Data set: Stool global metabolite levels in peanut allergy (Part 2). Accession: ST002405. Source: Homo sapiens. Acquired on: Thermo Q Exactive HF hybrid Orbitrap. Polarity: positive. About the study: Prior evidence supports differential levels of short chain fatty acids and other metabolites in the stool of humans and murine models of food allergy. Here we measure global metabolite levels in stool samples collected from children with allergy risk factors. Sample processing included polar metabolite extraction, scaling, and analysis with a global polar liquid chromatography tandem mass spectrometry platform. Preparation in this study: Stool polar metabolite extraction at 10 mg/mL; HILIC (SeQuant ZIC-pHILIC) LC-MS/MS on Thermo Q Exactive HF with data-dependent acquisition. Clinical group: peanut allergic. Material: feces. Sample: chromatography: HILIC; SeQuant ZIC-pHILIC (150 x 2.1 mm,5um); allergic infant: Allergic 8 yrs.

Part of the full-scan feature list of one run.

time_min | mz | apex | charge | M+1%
4.92 | 207.1130 | 1.1e5 | - | -
4.92 | 184.1080 | 1.1e5 | - | -
4.94 | 154.0501 | 3.0e5 | - | -
4.94 | 280.1479 | 2.3e5 | - | -
4.94 | 197.0380 | 1.6e5 | - | -
4.94 | 225.0870 | 1.4e5 | - | -
4.97 | 205.1432 | 1.7e5 | - | -
4.97 | 289.1556 | 1.5e5 | - | -
4.99 | 109.0289 | 1.6e5 | - | -
4.99 | 256.1180 | 1.5e5 | - | -
4.99 | 470.2664 | 1.5e5 | - | -
4.99 | 314.2834 | 1.4e5 | - | -
4.99 | 218.0485 | 1.2e5 | - | -
5.01 | 162.1126 | 7.0e5 | - | -
5.01 | 248.1856 | 6.6e5 | - | -
5.01 | 237.0871 | 4.5e5 | - | -
5.01 | 144.9824 | 4.4e5 | - | -
5.01 | 231.1595 | 3.7e5 | - | -
5.01 | 168.0769 | 2.6e5 | - | -
5.01 | 267.1325 | 2.2e5 | - | -
5.01 | 172.1333 | 1.6e5 | - | -
5.01 | 282.1346 | 1.6e5 | - | -
5.01 | 236.0952 | 1.5e5 | - | -
5.01 | 323.1610 | 1.4e5 | - | -
5.01 | 263.0949 | 1.4e5 | - | -
5.01 | 204.0869 | 1.3e5 | - | -
5.01 | 166.1439 | 1.2e5 | - | -
5.01 | 338.3411 | 1.1e5 | - | -
5.03 | 243.1227 | 6.3e5 | - | -
5.03 | 213.1485 | 5.8e5 | 1 | 14
5.03 | 320.1383 | 5.3e5 | - | -
5.03 | 297.1545 | 4.3e5 | - | -
5.03 | 169.0973 | 3.9e5 | - | -
5.03 | 615.2816 | 3.7e5 | 1 | 24
5.03 | 243.1342 | 3.6e5 | - | -
5.03 | 239.1025 | 2.8e5 | - | -
5.03 | 204.1424 | 2.7e5 | - | -
5.03 | 126.0550 | 2.6e5 | - | -
5.03 | 499.2882 | 2.0e5 | - | -
5.03 | 132.1022 | 2.0e5 | - | -
5.03 | 270.1321 | 1.6e5 | - | -
5.03 | 235.1068 | 1.5e5 | - | -
5.03 | 400.3547 | 1.5e5 | - | -
5.03 | 240.1345 | 1.5e5 | - | -
5.03 | 170.0449 | 1.3e5 | - | -
5.03 | 539.2292 | 1.2e5 | - | -
5.03 | 253.0936 | 1.2e5 | - | -
5.03 | 271.1273 | 1.1e5 | - | -
5.06 | 296.1701 | 5.9e5 | - | -
5.06 | 258.1454 | 2.7e5 | - | -
5.06 | 154.0866 | 2.6e5 | - | -
5.06 | 295.1662 | 2.3e5 | - | -
5.06 | 152.1283 | 1.8e5 | - | -
5.06 | 282.1322 | 1.7e5 | - | -
5.06 | 314.0778 | 1.7e5 | - | -
5.06 | 237.1231 | 1.5e5 | - | -
5.06 | 283.1297 | 1.5e5 | - | -
5.06 | 184.0263 | 1.2e5 | - | -
5.06 | 371.1924 | 1.2e5 | - | -
5.06 | 187.1328 | 1.2e5 | - | -
5.06 | 227.1218 | 1.1e5 | - | -
5.08 | 227.1502 | 6.2e5 | 1 | 11
5.08 | 167.0704 | 4.7e5 | - | -
5.08 | 227.1391 | 3.2e5 | - | -
5.08 | 240.1231 | 2.7e5 | - | -
5.08 | 258.1437 | 2.6e5 | - | -
5.08 | 180.0657 | 2.1e5 | - | -
5.08 | 139.0180 | 2.0e5 | - | -
5.08 | 232.1172 | 1.9e5 | - | -
5.08 | 499.2839 | 1.9e5 | - | -
5.08 | 251.1378 | 1.7e5 | - | -
5.08 | 270.1530 | 1.7e5 | - | -
5.08 | 354.2864 | 1.4e5 | - | -
5.08 | 102.0918 | 1.4e5 | - | -
5.08 | 273.1268 | 1.4e5 | - | -
5.08 | 214.1268 | 1.3e5 | - | -
5.08 | 263.0965 | 1.3e5 | - | -
5.08 | 262.1281 | 1.3e5 | - | -
5.08 | 283.1638 | 1.3e5 | - | -
5.08 | 297.1450 | 1.2e5 | - | -
5.08 | 304.2114 | 1.2e5 | - | -
5.08 | 238.1276 | 1.2e5 | - | -
5.10 | 230.1388 | 6.9e5 | 1 | 14
5.10 | 190.0500 | 6.4e5 | 1 | 13
5.10 | 296.1705 | 6.4e5 | - | -
5.10 | 256.1547 | 6.3e5 | 1 | 16
5.10 | 248.1858 | 5.9e5 | - | -
5.10 | 239.1388 | 4.0e5 | - | -
5.10 | 212.1282 | 3.9e5 | - | -
5.10 | 227.1383 | 3.6e5 | - | -
5.10 | 243.1336 | 3.5e5 | - | -
5.10 | 161.0810 | 3.2e5 | - | -
5.10 | 305.1862 | 3.2e5 | - | -
5.10 | 393.1745 | 2.9e5 | - | -
5.10 | 301.1747 | 2.6e5 | - | -
5.10 | 216.1017 | 2.6e5 | - | -
5.10 | 388.2153 | 2.6e5 | - | -
5.10 | 470.2626 | 2.5e5 | - | -
5.10 | 228.0685 | 2.4e5 | - | -
5.10 | 153.0660 | 2.3e5 | - | -
5.10 | 242.1383 | 2.2e5 | - | -
5.10 | 216.0866 | 2.2e5 | - | -
5.10 | 239.1031 | 2.2e5 | - | -
5.10 | 234.1335 | 2.1e5 | - | -
5.10 | 227.0815 | 2.1e5 | - | -
5.10 | 254.1382 | 1.8e5 | - | -
5.10 | 98.0606 | 1.7e5 | - | -
5.10 | 285.1453 | 1.7e5 | - | -
5.10 | 263.1379 | 1.7e5 | - | -
5.10 | 310.1486 | 1.6e5 | - | -
5.10 | 260.1500 | 1.6e5 | - | -
5.10 | 86.0606 | 1.6e5 | - | -
5.10 | 205.1436 | 1.4e5 | - | -
5.10 | 400.3589 | 1.4e5 | - | -
5.10 | 234.1697 | 1.4e5 | - | -
5.10 | 595.3502 | 1.4e5 | - | -
5.10 | 283.1272 | 1.4e5 | - | -
5.10 | 424.2436 | 1.4e5 | - | -
5.10 | 204.1593 | 1.4e5 | - | -
5.10 | 199.0967 | 1.4e5 | - | -
5.10 | 288.1443 | 1.3e5 | - | -
5.10 | 254.1505 | 1.3e5 | - | -
5.10 | 238.1186 | 1.2e5 | - | -
5.10 | 169.1224 | 1.2e5 | - | -
5.10 | 294.1340 | 1.2e5 | - | -
5.12 | 85.0289 | 6.0e5 | - | -
5.12 | 241.1175 | 4.4e5 | - | -
5.12 | 130.0865 | 4.1e5 | - | -
5.12 | 615.2863 | 3.4e5 | 1 | 28
5.12 | 186.0698 | 2.6e5 | - | -
5.12 | 232.1182 | 2.2e5 | - | -
5.12 | 126.0553 | 2.1e5 | - | -
5.12 | 180.1596 | 1.8e5 | - | -
5.12 | 258.1342 | 1.5e5 | - | -
5.12 | 203.1836 | 1.2e5 | - | -
5.12 | 236.0954 | 1.2e5 | - | -
5.15 | 135.1019 | 3.4e5 | - | -
5.15 | 280.1483 | 2.4e5 | - | -
5.15 | 254.1017 | 2.3e5 | - | -
5.15 | 283.1063 | 2.0e5 | - | -
5.15 | 226.0709 | 2.0e5 | - | -
5.15 | 310.1157 | 1.6e5 | - | -
5.15 | 205.1071 | 1.4e5 | - | -
5.15 | 281.1121 | 1.3e5 | - | -
5.15 | 282.1440 | 1.2e5 | - | -
5.17 | 198.0762 | 7.3e5 | - | -
5.17 | 256.1538 | 5.4e5 | 1 | 19
5.17 | 111.0444 | 3.0e5 | - | -
5.17 | 125.0712 | 1.6e5 | - | -
5.17 | 272.1489 | 1.1e5 | - | -
5.19 | 226.1272 | 4.3e5 | - | -
5.19 | 316.1865 | 3.5e5 | - | -
5.19 | 281.1503 | 2.4e5 | - | -
5.19 | 388.2192 | 2.4e5 | - | -
5.19 | 227.0815 | 1.8e5 | - | -
5.19 | 238.1183 | 1.8e5 | - | -
5.19 | 140.0821 | 1.7e5 | - | -
5.19 | 101.0602 | 1.6e5 | - | -
5.19 | 366.2117 | 1.5e5 | - | -
5.19 | 268.1186 | 1.5e5 | - | -
5.19 | 265.1170 | 1.4e5 | - | -
5.19 | 251.1389 | 1.4e5 | - | -
5.19 | 238.1284 | 1.4e5 | - | -
5.19 | 257.1137 | 1.4e5 | - | -
5.19 | 354.2828 | 1.4e5 | - | -
5.21 | 472.2416 | 3.0e5 | 1 | 30
5.21 | 317.2011 | 2.5e5 | - | -
5.21 | 267.1341 | 2.4e5 | - | -
5.21 | 303.1352 | 1.9e5 | - | -
5.21 | 202.1438 | 1.9e5 | - | -
5.21 | 254.1394 | 1.8e5 | - | -
5.21 | 222.0764 | 1.7e5 | - | -
5.21 | 209.0921 | 1.7e5 | - | -
5.21 | 306.2441 | 1.7e5 | - | -
5.21 | 253.1541 | 1.6e5 | - | -
5.21 | 310.1130 | 1.5e5 | - | -
5.21 | 270.1551 | 1.5e5 | - | -
5.21 | 228.1060 | 1.3e5 | - | -
5.21 | 187.0966 | 1.1e5 | - | -
5.21 | 281.1140 | 1.1e5 | - | -
5.23 | 472.2463 | 2.8e5 | 1 | 32
5.23 | 240.1342 | 1.9e5 | - | -
5.23 | 131.0819 | 1.7e5 | - | -
5.23 | 235.1080 | 1.2e5 | - | -
5.23 | 279.1344 | 1.1e5 | - | -
5.25 | 255.1344 | 3.3e5 | - | -
5.25 | 246.1335 | 2.9e5 | - | -
5.25 | 224.1026 | 2.3e5 | - | -
5.25 | 173.0811 | 1.8e5 | - | -
5.25 | 314.0811 | 1.8e5 | - | -
5.25 | 182.0926 | 1.6e5 | - | -
5.25 | 236.1489 | 1.2e5 | - | -
5.25 | 265.1903 | 1.2e5 | - | -
5.25 | 242.1497 | 1.1e5 | - | -
5.27 | 206.0926 | 5.0e5 | - | -
5.27 | 236.1836 | 3.5e5 | - | -
5.27 | 240.1234 | 3.3e5 | - | -
5.27 | 393.1707 | 2.7e5 | - | -
5.27 | 283.1085 | 2.7e5 | - | -
5.27 | 70.0658 | 2.6e5 | - | -
5.27 | 208.0606 | 2.5e5 | - | -
5.27 | 226.0709 | 2.4e5 | - | -
5.27 | 213.0872 | 2.2e5 | - | -
5.27 | 200.1111 | 2.2e5 | - | -
5.27 | 244.1182 | 2.1e5 | - | -
5.27 | 270.1336 | 2.1e5 | - | -
5.27 | 325.1768 | 1.9e5 | - | -
5.27 | 143.0817 | 1.8e5 | - | -
5.27 | 306.2412 | 1.8e5 | - | -
5.27 | 273.1269 | 1.7e5 | - | -
5.27 | 267.1349 | 1.6e5 | - | -
5.27 | 284.1488 | 1.6e5 | - | -
5.27 | 617.2946 | 1.5e5 | - | -
5.27 | 314.2834 | 1.4e5 | - | -
5.27 | 299.0757 | 1.3e5 | - | -
5.27 | 297.1456 | 1.3e5 | - | -
5.27 | 272.1233 | 1.3e5 | - | -
5.27 | 237.1232 | 1.2e5 | - | -
5.27 | 83.0497 | 1.2e5 | - | -
5.27 | 98.0605 | 1.2e5 | - | -
5.29 | 128.0709 | 4.5e5 | - | -
5.29 | 223.1178 | 4.0e5 | - | -
5.29 | 250.1787 | 2.1e5 | - | -
5.29 | 132.1023 | 1.8e5 | - | -
5.29 | 155.0704 | 1.7e5 | - | -
5.29 | 185.1002 | 1.6e5 | - | -
5.29 | 234.1525 | 1.2e5 | - | -
5.29 | 241.1472 | 1.1e5 | - | -
5.32 | 224.1033 | 3.2e5 | - | -
5.32 | 226.1282 | 3.2e5 | - | -
5.32 | 153.0661 | 2.7e5 | - | -
5.32 | 320.1406 | 2.5e5 | - | -
5.32 | 194.1177 | 1.6e5 | - | -
5.32 | 221.0918 | 1.3e5 | - | -
5.32 | 195.0766 | 1.2e5 | - | -
5.34 | 231.1341 | 2.3e5 | - | -
5.34 | 238.1071 | 2.3e5 | - | -
5.34 | 615.2872 | 1.8e5 | - | -
5.34 | 272.1251 | 1.2e5 | - | -
5.34 | 241.1273 | 1.2e5 | - | -
5.34 | 140.0708 | 1.1e5 | - | -
5.34 | 242.1505 | 1.1e5 | - | -
5.34 | 371.1896 | 1.1e5 | - | -
5.36 | 158.0273 | 4.6e5 | - | -
5.36 | 192.1231 | 3.7e5 | - | -
5.36 | 316.1864 | 2.9e5 | - | -
5.36 | 206.1388 | 2.7e5 | - | -
5.36 | 228.0693 | 2.3e5 | - | -
5.36 | 281.1581 | 2.2e5 | - | -
5.36 | 270.1343 | 2.0e5 | - | -
5.36 | 212.1497 | 1.8e5 | - | -
5.36 | 475.2598 | 1.6e5 | - | -
5.36 | 142.0864 | 1.5e5 | - | -
5.36 | 272.1493 | 1.3e5 | - | -
5.36 | 234.1536 | 1.2e5 | - | -
5.38 | 134.0813 | 2.4e5 | - | -
5.38 | 197.1002 | 1.8e5 | - | -
5.38 | 243.0980 | 1.5e5 | - | -
5.38 | 279.1352 | 1.4e5 | - | -
5.38 | 255.1434 | 1.2e5 | - | -
5.38 | 304.2120 | 1.2e5 | - | -
5.41 | 130.0866 | 3.6e5 | - | -
5.41 | 212.1489 | 1.8e5 | - | -
5.41 | 223.1447 | 1.1e5 | - | -
5.43 | 230.1025 | 7.1e5 | - | -
5.43 | 160.1334 | 4.6e5 | - | -
5.43 | 474.2620 | 4.6e5 | - | -
5.43 | 167.0739 | 4.1e5 | - | -
5.43 | 281.1605 | 3.4e5 | - | -
5.43 | 220.1002 | 3.2e5 | - | -
5.43 | 226.0715 | 3.2e5 | - | -
5.43 | 244.1182 | 3.0e5 | - | -
5.43 | 215.1027 | 2.9e5 | - | -
5.43 | 139.0181 | 2.3e5 | - | -
5.43 | 254.1030 | 2.3e5 | - | -
5.43 | 234.1335 | 2.1e5 | - | -
5.43 | 285.1429 | 1.8e5 | - | -
5.43 | 242.1012 | 1.5e5 | - | -
5.43 | 221.0956 | 1.5e5 | - | -
5.43 | 187.1078 | 1.4e5 | - | -
5.43 | 299.2627 | 1.2e5 | - | -
5.43 | 177.1123 | 1.1e5 | - | -
5.45 | 474.2577 | 4.7e5 | 1 | 23
5.45 | 250.1800 | 3.7e5 | - | -
5.45 | 138.0553 | 2.5e5 | - | -
5.45 | 534.2773 | 1.2e5 | - | -
5.48 | 142.0865 | 1.6e5 | - | -
5.50 | 135.1020 | 1.9e5 | - | -
5.50 | 316.1862 | 1.5e5 | - | -
5.50 | 302.1954 | 1.4e5 | - | -
5.50 | 223.1438 | 1.4e5 | - | -
5.50 | 198.0871 | 1.3e5 | - | -
5.52 | 198.1126 | 6.3e5 | - | -
5.52 | 279.1445 | 3.3e5 | - | -
5.52 | 269.1488 | 2.1e5 | - | -
5.52 | 226.1290 | 2.0e5 | - | -
5.52 | 301.1761 | 2.0e5 | - | -
5.52 | 218.0839 | 1.7e5 | - | -
5.52 | 260.1484 | 1.7e5 | - | -
5.52 | 172.1082 | 1.6e5 | - | -
5.52 | 234.0881 | 1.5e5 | - | -
5.52 | 88.0762 | 1.4e5 | - | -
5.52 | 238.0893 | 1.4e5 | - | -
5.52 | 269.1134 | 1.3e5 | - | -
5.54 | 229.1547 | 7.3e5 | - | -
5.54 | 186.0763 | 4.8e5 | - | -
5.54 | 197.1288 | 4.3e5 | - | -
5.54 | 150.0553 | 3.1e5 | - | -
5.54 | 181.0722 | 2.7e5 | - | -
5.54 | 112.0760 | 2.0e5 | - | -
5.54 | 174.0586 | 2.0e5 | - | -
5.54 | 302.1972 | 1.6e5 | - | -
5.54 | 220.1179 | 1.4e5 | - | -
5.54 | 242.1572 | 1.2e5 | - | -
5.57 | 277.1098 | 3.2e5 | 1 | 27
5.57 | 241.0894 | 2.1e5 | - | -
5.57 | 200.0863 | 1.1e5 | - | -
5.59 | 227.1269 | 1.5e5 | - | -
5.61 | 151.0618 | 3.7e5 | - | -
5.61 | 250.1809 | 3.4e5 | - | -
5.61 | 255.1326 | 2.5e5 | - | -
5.61 | 195.1130 | 1.8e5 | - | -
5.61 | 198.0878 | 1.4e5 | - | -
5.61 | 245.1003 | 1.1e5 | - | -
5.63 | 218.1388 | 6.9e5 | - | -
5.63 | 206.0813 | 6.1e5 | - | -
5.63 | 230.1390 | 4.6e5 | - | -
5.63 | 115.0869 | 4.4e5 | - | -
5.63 | 319.1373 | 4.3e5 | - | -
5.63 | 238.1081 | 2.9e5 | - | -
5.63 | 248.1852 | 2.5e5 | - | -
5.63 | 165.0761 | 2.4e5 | - | -
5.63 | 140.0709 | 2.0e5 | - | -
5.63 | 218.0850 | 1.9e5 | - | -
5.63 | 214.1015 | 1.9e5 | - | -
5.63 | 234.1344 | 1.9e5 | - | -
5.63 | 233.0914 | 1.5e5 | - | -
5.63 | 220.1080 | 1.4e5 | - | -
5.63 | 183.1019 | 1.4e5 | - | -
5.63 | 137.0712 | 1.3e5 | - | -
5.63 | 209.1021 | 1.2e5 | - | -
5.65 | 216.0867 | 4.7e5 | - | -
5.65 | 248.1495 | 3.3e5 | - | -
5.65 | 187.1079 | 2.6e5 | - | -
5.65 | 228.1232 | 2.5e5 | - | -
5.65 | 290.1948 | 2.4e5 | - | -
5.65 | 171.0224 | 2.3e5 | - | -
5.65 | 300.1454 | 2.2e5 | - | -
5.65 | 204.0864 | 2.0e5 | - | -
5.65 | 129.0546 | 1.8e5 | - | -
5.65 | 209.0918 | 1.8e5 | - | -
5.65 | 222.0794 | 1.8e5 | - | -
5.65 | 152.1285 | 1.8e5 | - | -
5.65 | 128.0821 | 1.6e5 | - | -
5.65 | 248.1865 | 1.6e5 | - | -
5.65 | 187.0580 | 1.5e5 | - | -
5.65 | 225.0870 | 1.3e5 | - | -
5.65 | 222.1335 | 1.2e5 | - | -
5.65 | 211.1187 | 1.2e5 | - | -
5.65 | 269.1125 | 1.1e5 | - | -
5.65 | 266.1009 | 1.1e5 | - | -
5.68 | 223.1080 | 4.2e5 | - | -
5.68 | 144.9824 | 3.1e5 | - | -
5.68 | 209.1283 | 2.3e5 | - | -
5.68 | 129.0550 | 1.8e5 | - | -
5.68 | 81.0534 | 1.7e5 | - | -
5.68 | 221.0957 | 1.7e5 | - | -
5.68 | 170.0450 | 1.5e5 | - | -
5.68 | 149.1175 | 1.4e5 | - | -
5.68 | 377.1474 | 1.3e5 | - | -
5.68 | 228.1063 | 1.2e5 | - | -
5.71 | 176.0919 | 7.1e5 | - | -
5.71 | 126.0552 | 6.6e5 | - | -
5.71 | 240.1233 | 4.0e5 | - | -
5.71 | 217.1184 | 2.7e5 | - | -
5.71 | 220.1008 | 2.5e5 | - | -
5.71 | 192.1231 | 2.0e5 | - | -
5.71 | 90.0919 | 2.0e5 | - | -
5.71 | 187.1272 | 1.8e5 | - | -
5.71 | 125.0713 | 1.7e5 | - | -
5.71 | 377.1431 | 1.4e5 | - | -
5.71 | 251.1041 | 1.4e5 | - | -
5.71 | 162.0552 | 1.4e5 | - | -
5.71 | 177.1235 | 1.3e5 | - | -
5.73 | 190.1439 | 6.4e5 | - | -
5.73 | 232.1184 | 3.5e5 | - | -
5.73 | 256.1379 | 3.4e5 | - | -
5.73 | 238.1065 | 3.0e5 | - | -
5.73 | 238.0718 | 1.8e5 | - | -
5.73 | 211.1442 | 1.6e5 | - | -
5.73 | 269.1619 | 1.6e5 | - | -
5.73 | 541.2497 | 1.5e5 | - | -
5.73 | 233.0929 | 1.5e5 | - | -
5.73 | 404.2635 | 1.1e5 | - | -
5.75 | 168.1021 | 1.4e5 | - | -
5.75 | 154.0614 | 1.3e5 | - | -
5.77 | 366.2088 | 1.6e5 | - | -
5.77 | 226.1196 | 1.2e5 | - | -
5.79 | 244.1182 | 7.2e5 | - | -
5.79 | 261.0932 | 1.8e5 | - | -
